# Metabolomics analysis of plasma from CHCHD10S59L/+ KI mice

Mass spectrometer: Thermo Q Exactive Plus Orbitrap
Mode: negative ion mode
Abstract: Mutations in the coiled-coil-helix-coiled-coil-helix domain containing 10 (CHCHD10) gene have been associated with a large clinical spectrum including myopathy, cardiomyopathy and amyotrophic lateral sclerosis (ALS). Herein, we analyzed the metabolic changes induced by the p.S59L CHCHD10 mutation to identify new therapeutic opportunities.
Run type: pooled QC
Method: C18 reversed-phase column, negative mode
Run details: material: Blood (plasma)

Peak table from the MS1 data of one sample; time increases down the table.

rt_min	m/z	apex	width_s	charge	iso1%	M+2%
5.74	357.083	3.6e5	3	1	17	-
5.78	200.092	1.9e5	3	-	-	-
5.79	109.065	3.6e5	3	1	8	-
5.79	118.926	2.8e5	33	-	-	-
5.79	153.055	2.6e5	3	1	8	-
5.80	171.066	2.2e5	3	1	10	-
5.80	196.028	8.9e5	5	-	-	-
5.82	365.136	7.1e5	4	1	19	-
5.82	203.082	1.9e5	5	1	14	-
5.84	204.051	3.5e5	7	1	8	-
5.84	204.124	2.0e5	3	1	11	-
5.85	158.009	1.8e5	6	-	-	-
5.87	113.023	2.4e5	12	-	-	-
5.87	189.076	1.7e5	3	-	-	-
5.92	200.092	1.0e6	3	1	11	-
5.94	395.194	5.0e5	5	1	22	-
5.96	93.033	2.1e5	3	-	-	-
5.96	61.987	3.2e5	71	-	-	-
5.97	164.035	2.5e5	9	-	-	-
5.97	129.018	1.7e5	196	-	-	-
5.99	287.017	6.7e5	3	1	8	9
5.99	129.055	1.7e5	38	-	-	-
6.03	187.061	2.6e5	6	-	-	-
6.03	146.053	3.5e5	27	-	-	-
6.03	87.007	4.3e5	35	-	-	-
6.04	249.038	2.9e5	4	1	13	-
6.04	163.039	1.6e5	5	-	-	-
6.04	90.932	2.0e5	18	-	-	-
6.04	175.097	1.5e5	3	-	-	-
6.06	146.960	3.0e5	33	-	-	-
6.07	202.108	1.6e5	3	-	-	-
6.11	113.023	2.4e5	25	-	-	-
6.15	101.023	3.6e5	40	-	-	-
6.25	168.066	1.9e5	5	1	12	-
6.26	101.060	4.6e5	49	-	-	-
6.27	131.070	2.4e5	4	-	-	-
6.27	259.130	3.5e5	4	1	13	-
6.28	289.974	2.9e5	60	1	13	-
6.28	229.003	1.7e5	39	-	-	-
6.29	202.108	5.0e5	3	1	11	-
